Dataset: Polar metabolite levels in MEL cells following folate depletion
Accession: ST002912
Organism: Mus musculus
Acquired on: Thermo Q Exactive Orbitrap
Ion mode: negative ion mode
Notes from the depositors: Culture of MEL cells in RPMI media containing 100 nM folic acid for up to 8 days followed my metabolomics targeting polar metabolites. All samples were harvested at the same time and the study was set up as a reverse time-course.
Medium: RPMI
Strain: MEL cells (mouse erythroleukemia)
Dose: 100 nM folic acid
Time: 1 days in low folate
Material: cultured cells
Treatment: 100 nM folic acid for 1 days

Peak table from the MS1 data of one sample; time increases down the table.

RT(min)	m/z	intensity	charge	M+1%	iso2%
4.92	126.056	2.7e4	-	-	-
4.94	96.978	4.3e5	-	-	-
4.94	156.076	1.3e5	-	-	-
4.94	261.006	8.9e4	-	-	-
4.94	259.964	5.8e4	-	-	-
4.94	99.045	2.7e4	-	-	-
4.94	381.205	2.5e4	-	-	-
4.94	181.087	2.5e4	-	-	-
4.97	190.073	1.2e5	-	-	-
4.97	175.062	3.2e4	-	-	-
4.97	268.106	3.0e4	-	-	-
4.97	191.011	2.8e4	-	-	-
4.97	395.391	2.7e4	-	-	-
4.97	277.018	2.4e4	-	-	-
4.97	243.088	2.3e4	-	-	-
4.99	148.062	8.6e4	-	-	-
4.99	107.037	7.5e4	-	-	-
4.99	125.901	5.8e4	-	-	-
4.99	187.073	4.8e4	-	-	-
4.99	148.052	3.4e4	-	-	-
4.99	295.183	3.3e4	-	-	-
4.99	173.046	3.2e4	-	-	-
5.02	216.088	3.6e4	-	-	-
5.02	226.109	2.8e4	-	-	-
5.04	114.936	1.3e5	-	-	-
5.04	239.093	2.7e4	-	-	-
5.04	297.171	2.4e4	-	-	-
5.06	252.111	7.0e4	-	-	-
5.06	131.055	4.4e4	-	-	-
5.06	245.078	3.7e4	-	-	-
5.06	272.884	3.5e4	-	-	-
5.06	251.103	3.1e4	-	-	-
5.06	804.582	2.4e4	-	-	-
5.09	121.052	4.1e4	-	-	-
5.09	182.054	3.0e4	-	-	-
5.09	127.898	2.3e4	-	-	-
5.11	232.925	4.1e5	-	-	-
5.11	370.870	7.8e4	-	-	-
5.14	135.067	6.0e4	-	-	-
5.14	274.963	2.7e4	-	-	-
5.14	360.889	2.7e4	-	-	-
5.14	172.002	2.7e4	-	-	-
5.14	322.025	2.7e4	-	-	-
5.14	145.087	2.4e4	-	-	-
5.14	112.052	2.3e4	-	-	-
5.16	181.051	2.3e5	-	-	-
5.16	188.021	8.3e4	-	-	-
5.16	101.036	2.7e4	-	-	-
5.16	177.093	2.6e4	-	-	-
5.16	310.176	2.5e4	-	-	-
5.16	252.074	2.4e4	-	-	-
5.16	241.181	2.4e4	-	-	-
5.21	129.023	7.6e4	-	-	-
5.21	272.966	7.2e4	-	-	-
5.21	259.921	2.5e4	-	-	-
5.24	194.940	1.0e5	-	-	-
5.24	173.958	9.9e4	-	-	-
5.24	328.046	8.3e4	-	-	-
5.24	167.932	3.9e4	-	-	-
5.24	182.989	2.6e4	-	-	-
5.24	107.934	2.3e4	-	-	-
5.24	172.098	2.3e4	-	-	-
5.26	256.971	4.5e5	-	-	-
5.26	84.951	2.5e5	-	-	-
5.26	226.084	2.5e5	-	-	-
5.26	258.968	1.7e5	-	-	-
5.26	140.048	7.4e4	-	-	-
5.26	223.135	3.5e4	-	-	-
5.26	99.045	2.5e4	-	-	-
5.28	289.993	9.4e4	-	-	-
5.28	126.020	8.0e4	-	-	-
5.28	85.005	6.1e4	-	-	-
5.28	129.014	4.7e4	-	-	-
5.28	220.179	3.4e4	-	-	-
5.31	91.040	2.1e5	-	-	-
5.31	225.150	2.9e4	-	-	-
5.31	212.018	2.8e4	-	-	-
5.31	310.879	2.4e4	-	-	-
5.31	78.967	2.4e4	-	-	-
5.33	89.022	1.2e5	-	-	-
5.33	291.990	3.5e4	-	-	-
5.33	227.087	3.5e4	-	-	-
5.33	102.990	2.4e4	-	-	-
5.36	256.920	3.8e4	-	-	-
5.36	185.112	3.2e4	-	-	-
5.36	778.567	2.7e4	-	-	-
5.36	174.013	2.7e4	-	-	-
5.38	232.925	3.6e5	-	-	-
5.38	154.948	2.0e5	-	-	-
5.38	174.955	7.1e4	-	-	-
5.38	233.925	5.1e4	-	-	-
5.38	146.966	5.1e4	-	-	-
5.38	110.036	4.7e4	-	-	-
5.38	252.995	4.1e4	-	-	-
5.38	276.979	4.0e4	-	-	-
5.38	238.010	3.8e4	-	-	-
5.38	165.093	3.5e4	-	-	-
5.38	283.982	2.9e4	-	-	-
5.41	130.023	5.0e5	-	-	-
5.41	274.982	1.2e5	-	-	-
5.41	213.150	4.4e4	-	-	-
5.41	323.151	2.8e4	-	-	-
5.43	127.040	2.9e4	-	-	-
5.43	139.052	2.6e4	-	-	-
5.43	127.898	2.4e4	-	-	-
5.45	210.983	1.5e5	-	-	-
5.45	103.040	7.6e4	-	-	-
5.45	273.998	4.0e4	-	-	-
5.45	154.051	3.0e4	-	-	-
5.45	124.052	2.6e4	-	-	-
5.48	130.082	1.6e5	-	-	-
5.48	107.037	1.2e5	-	-	-
5.48	129.025	7.1e4	-	-	-
5.48	139.976	4.1e4	-	-	-
5.48	134.895	3.3e4	-	-	-
5.48	341.197	3.2e4	-	-	-
5.48	275.002	2.9e4	-	-	-
5.48	128.971	2.4e4	-	-	-
5.50	293.998	2.4e5	-	-	-
5.50	114.936	1.2e5	-	-	-
5.50	91.745	3.2e4	-	-	-
5.53	136.101	3.3e5	-	-	-
5.53	131.085	1.0e5	-	-	-
5.53	125.900	8.6e4	-	-	-
5.53	94.984	8.5e4	-	-	-
5.53	136.108	7.6e4	-	-	-
5.53	139.109	5.4e4	-	-	-
5.53	113.025	4.7e4	-	-	-
5.53	132.868	3.5e4	-	-	-
5.53	151.040	3.1e4	-	-	-
5.53	82.030	2.9e4	-	-	-
5.55	114.020	2.5e5	-	-	-
5.55	350.111	1.3e5	-	-	-
5.55	258.922	1.2e5	-	-	-
5.55	94.993	1.2e5	-	-	-
5.55	158.083	8.2e4	-	-	-
5.55	347.044	5.5e4	-	-	-
5.55	185.112	4.8e4	-	-	-
5.55	251.016	4.5e4	-	-	-
5.55	225.150	2.7e4	-	-	-
5.57	146.046	8.4e4	-	-	-
5.57	304.105	5.1e4	-	-	-
5.57	381.375	3.2e4	-	-	-
5.60	193.072	2.6e5	-	-	-
5.60	89.052	2.4e5	-	-	-
5.60	88.996	2.0e5	-	-	-
5.60	130.092	1.7e5	-	-	-
5.60	129.057	1.1e5	-	-	-
5.60	245.048	1.1e5	-	-	-
5.60	206.047	8.8e4	-	-	-
5.60	156.944	8.7e4	-	-	-
5.60	98.967	6.8e4	-	-	-
5.60	242.008	5.7e4	-	-	-
5.60	140.036	5.5e4	-	-	-
5.60	186.042	5.3e4	-	-	-
5.60	255.226	5.1e4	-	-	-
5.60	166.051	4.7e4	-	-	-
5.60	154.999	4.3e4	-	-	-
5.60	491.721	3.9e4	-	-	-
5.60	94.956	2.9e4	-	-	-
5.62	89.015	7.4e4	-	-	-
5.62	136.041	6.1e4	-	-	-
5.62	330.132	4.9e4	-	-	-
5.62	164.036	4.1e4	-	-	-
5.64	208.986	4.8e5	1	9	-
5.64	372.972	2.0e5	-	-	-
5.64	257.090	1.9e5	-	-	-
5.64	168.051	6.7e4	-	-	-
5.64	269.027	6.7e4	-	-	-
5.64	145.034	6.0e4	-	-	-
5.64	274.021	4.6e4	-	-	-
5.64	297.918	3.9e4	-	-	-
5.67	250.145	4.1e4	-	-	-
5.67	195.906	3.4e4	-	-	-
5.67	187.062	3.3e4	-	-	-
5.69	89.002	2.0e5	-	-	-
5.69	116.036	1.2e5	-	-	-
5.69	112.004	6.7e4	-	-	-
5.72	88.997	2.2e5	-	-	-
5.72	89.046	1.6e5	-	-	-
5.72	295.996	4.4e4	-	-	-
5.72	321.212	4.3e4	-	-	-
5.72	89.415	4.0e4	-	-	-
5.72	235.171	3.2e4	-	-	-
5.74	214.084	1.2e5	-	-	-
5.74	270.976	5.8e4	-	-	-
5.74	99.020	4.6e4	-	-	-
5.74	226.109	3.0e4	-	-	-
5.76	371.976	5.7e4	-	-	-
5.76	126.031	4.9e4	-	-	-
5.79	313.005	5.0e4	-	-	-
5.79	201.114	4.1e4	-	-	-
5.84	80.012	7.9e4	-	-	-
5.84	199.062	3.6e4	-	-	-
5.86	88.996	2.0e5	-	-	-
5.86	106.041	3.6e4	-	-	-
5.86	118.023	3.1e4	-	-	-
5.88	88.637	4.1e4	-	-	-
5.88	252.995	3.3e4	-	-	-
5.91	125.047	3.7e5	-	-	-
5.91	142.015	7.7e4	-	-	-
5.93	142.999	2.6e5	-	-	-
5.93	288.987	7.8e4	-	-	-
5.93	130.127	3.6e4	-	-	-
5.96	232.047	1.0e5	-	-	-
5.98	130.093	1.5e5	-	-	-
5.98	143.046	5.1e4	-	-	-
6.00	88.997	2.2e5	-	-	-
6.00	89.043	4.0e4	-	-	-
6.03	267.074	7.2e4	-	-	-
6.03	130.048	5.3e4	-	-	-
6.03	170.083	4.7e4	-	-	-
6.03	91.031	4.6e4	-	-	-
6.05	89.027	5.1e5	-	-	-
6.05	115.021	4.8e5	-	-	-
6.05	89.047	2.0e5	-	-	-
6.05	352.090	1.6e5	-	-	-
6.05	130.083	1.4e5	-	-	-
6.05	233.078	7.2e4	-	-	-
6.05	179.057	6.2e4	-	-	-
6.05	130.128	5.3e4	-	-	-
6.05	156.005	4.5e4	-	-	-
6.05	295.156	3.0e4	-	-	-
6.08	89.053	1.8e5	-	-	-
6.08	187.055	7.9e4	-	-	-
6.08	247.064	7.8e4	-	-	-
6.08	90.031	7.4e4	-	-	-
6.08	258.080	5.5e4	-	-	-
6.08	187.110	3.6e4	-	-	-
6.10	130.093	1.2e5	-	-	-
6.10	187.128	5.5e4	-	-	-
6.10	304.105	5.3e4	-	-	-
6.10	136.041	5.3e4	-	-	-
6.10	322.115	5.0e4	-	-	-
6.10	130.138	4.4e4	-	-	-
6.12	130.039	4.2e4	-	-	-
6.15	217.036	9.4e4	-	-	-
6.15	130.999	7.3e4	-	-	-
6.15	250.039	6.9e4	-	-	-
6.15	334.079	6.0e4	-	-	-
6.15	105.936	5.5e4	-	-	-
6.15	182.989	5.3e4	-	-	-
6.15	277.145	4.8e4	-	-	-
6.17	114.936	9.8e4	-	-	-
6.17	125.900	9.3e4	-	-	-
6.17	372.027	4.9e4	-	-	-
6.19	129.015	1.3e5	-	-	-
6.19	178.044	1.0e5	-	-	-
6.19	390.983	7.2e4	-	-	-
6.19	190.032	5.7e4	-	-	-
6.19	234.984	5.6e4	-	-	-
6.19	195.995	5.5e4	-	-	-
6.19	132.868	3.7e4	-	-	-
6.19	88.990	3.5e4	-	-	-
6.22	187.049	5.5e5	-	-	-
6.22	152.981	1.6e5	-	-	-
6.22	156.031	1.2e5	-	-	-
6.22	274.982	5.5e4	-	-	-
6.22	229.000	4.9e4	-	-	-
6.24	89.002	2.2e5	-	-	-
6.24	129.024	1.4e5	-	-	-
6.24	392.049	1.1e5	-	-	-
6.24	290.946	1.0e5	-	-	-
6.24	159.030	7.0e4	-	-	-
6.24	114.980	6.3e4	-	-	-
6.27	213.002	1.8e5	-	-	-
6.27	367.016	1.7e5	-	-	-
6.27	100.012	1.6e5	-	-	-
6.27	256.992	1.5e5	-	-	-
6.27	121.032	7.3e4	-	-	-
6.27	128.980	7.2e4	-	-	-
6.27	377.055	6.4e4	-	-	-
6.27	384.098	6.1e4	-	-	-
6.27	91.745	5.7e4	-	-	-
6.27	158.083	4.6e4	-	-	-
6.27	89.035	4.5e4	-	-	-
6.29	280.068	2.0e5	-	-	-
6.29	382.064	1.9e5	-	-	-
6.29	373.023	1.6e5	-	-	-
6.29	218.031	1.4e5	-	-	-
6.29	275.059	1.3e5	-	-	-
6.29	287.022	1.0e5	-	-	-
6.29	127.999	9.8e4	-	-	-
6.29	298.038	8.9e4	-	-	-
6.29	227.003	7.3e4	-	-	-
6.29	212.018	7.2e4	-	-	-
6.29	353.037	6.5e4	-	-	-
6.29	129.069	6.4e4	-	-	-
6.29	340.204	6.3e4	-	-	-
6.31	384.052	4.9e5	-	-	-
6.31	193.024	2.5e5	-	-	-
6.31	390.050	1.9e5	-	-	-
6.31	89.048	1.8e5	-	-	-
6.31	172.026	1.7e5	-	-	-
6.31	387.020	1.5e5	-	-	-
6.31	73.030	1.4e5	-	-	-
6.31	386.035	1.1e5	-	-	-
6.31	151.002	1.1e5	-	-	-
6.31	154.015	1.1e5	-	-	-
6.31	517.213	7.9e4	-	-	-
6.31	332.985	5.8e4	-	-	-
6.31	251.041	4.8e4	-	-	-
6.34	83.014	5.3e5	-	-	-
6.34	288.053	2.9e5	1	24	-
6.34	72.993	2.7e5	-	-	-
6.34	88.988	2.4e5	-	-	-
6.34	199.013	2.1e5	-	-	-
6.34	281.016	2.0e5	-	-	-
6.34	181.013	1.6e5	-	-	-
6.34	217.017	1.6e5	-	-	-
6.34	211.009	1.3e5	-	-	-
6.34	463.055	1.3e5	-	-	-
6.34	308.987	1.2e5	-	-	-
6.34	127.004	1.1e5	-	-	-
6.34	86.033	1.0e5	-	-	-
6.34	182.989	9.6e4	-	-	-
6.34	112.004	8.7e4	-	-	-
6.34	396.350	6.6e4	-	-	-
6.34	251.018	5.8e4	-	-	-
6.34	208.047	5.8e4	-	-	-
6.34	487.022	4.9e4	-	-	-
6.36	165.041	5.2e5	-	-	-
6.36	281.052	5.1e5	1	13	-
6.36	130.015	3.8e5	-	-	-
6.36	148.034	3.3e5	-	-	-
6.36	369.009	3.1e5	-	-	-
6.36	131.024	2.2e5	-	-	-
6.36	355.053	1.8e5	-	-	-
6.36	144.002	1.5e5	-	-	-
6.36	379.017	1.2e5	-	-	-
6.36	271.027	1.2e5	-	-	-
6.36	141.020	9.2e4	-	-	-
6.36	166.997	9.1e4	-	-	-
6.36	408.048	8.7e4	-	-	-
6.36	174.017	8.2e4	-	-	-
6.36	152.036	7.9e4	-	-	-
6.36	144.007	6.9e4	-	-	-
6.36	325.019	4.7e4	-	-	-
6.39	390.037	4.7e5	-	-	-
6.39	401.059	4.6e5	-	-	-
6.39	115.021	4.2e5	-	-	-
6.39	321.047	2.9e5	-	-	-
6.39	129.025	1.8e5	-	-	-
6.39	116.983	1.5e5	-	-	-
6.39	250.057	1.5e5	-	-	-
6.39	313.005	8.0e4	-	-	-
6.39	198.022	6.3e4	-	-	-
6.39	363.039	6.2e4	-	-	-
6.39	155.023	5.6e4	-	-	-
6.39	129.059	5.6e4	-	-	-
6.39	186.974	5.5e4	-	-	-
6.39	245.048	4.6e4	-	-	-
6.41	100.004	3.7e5	-	-	-
6.41	385.026	3.6e5	-	-	-
6.41	214.120	3.3e5	-	-	-
6.41	118.015	2.2e5	-	-	-
6.41	261.043	1.4e5	-	-	-
6.41	188.050	1.1e5	-	-	-
6.41	124.988	9.5e4	-	-	-
6.41	89.032	8.7e4	-	-	-
6.41	308.052	8.7e4	-	-	-
6.41	282.253	6.6e4	-	-	-
6.41	287.006	6.6e4	-	-	-
6.41	366.020	5.7e4	-	-	-
6.41	316.049	5.5e4	-	-	-
6.41	457.177	5.1e4	-	-	-
6.41	247.064	3.7e4	-	-	-
6.43	228.000	4.1e5	-	-	-
6.43	306.052	1.7e5	-	-	-
6.43	229.997	1.2e5	-	-	-
6.43	153.055	9.8e4	-	-	-
6.43	233.047	9.4e4	-	-	-
6.43	192.040	9.2e4	-	-	-
6.43	162.041	7.5e4	-	-	-
6.43	229.000	7.0e4	-	-	-
6.43	228.010	6.7e4	-	-	-
6.43	149.034	6.1e4	-	-	-
6.43	129.031	5.6e4	-	-	-
6.43	192.002	5.6e4	-	-	-
6.43	389.054	5.3e4	-	-	-
6.43	305.033	5.3e4	-	-	-
6.43	187.111	4.8e4	-	-	-
6.43	185.083	4.7e4	-	-	-
6.46	135.030	4.6e5	-	-	-
6.46	409.044	3.1e5	-	-	-
6.46	226.013	1.9e5	-	-	-
6.46	481.066	1.7e5	-	-	-
6.46	291.043	1.4e5	-	-	-
6.46	133.032	1.4e5	-	-	-
6.46	306.065	1.2e5	-	-	-
6.46	216.015	1.1e5	-	-	-
6.46	384.031	1.0e5	-	-	-
6.46	103.004	1.0e5	-	-	-
6.46	287.058	9.9e4	-	-	-
6.46	405.030	6.4e4	-	-	-
6.46	137.004	5.4e4	-	-	-
6.46	327.057	4.3e4	-	-	-
6.48	189.046	3.4e5	-	-	-
6.48	235.035	1.8e5	-	-	-
6.48	385.053	1.3e5	-	-	-
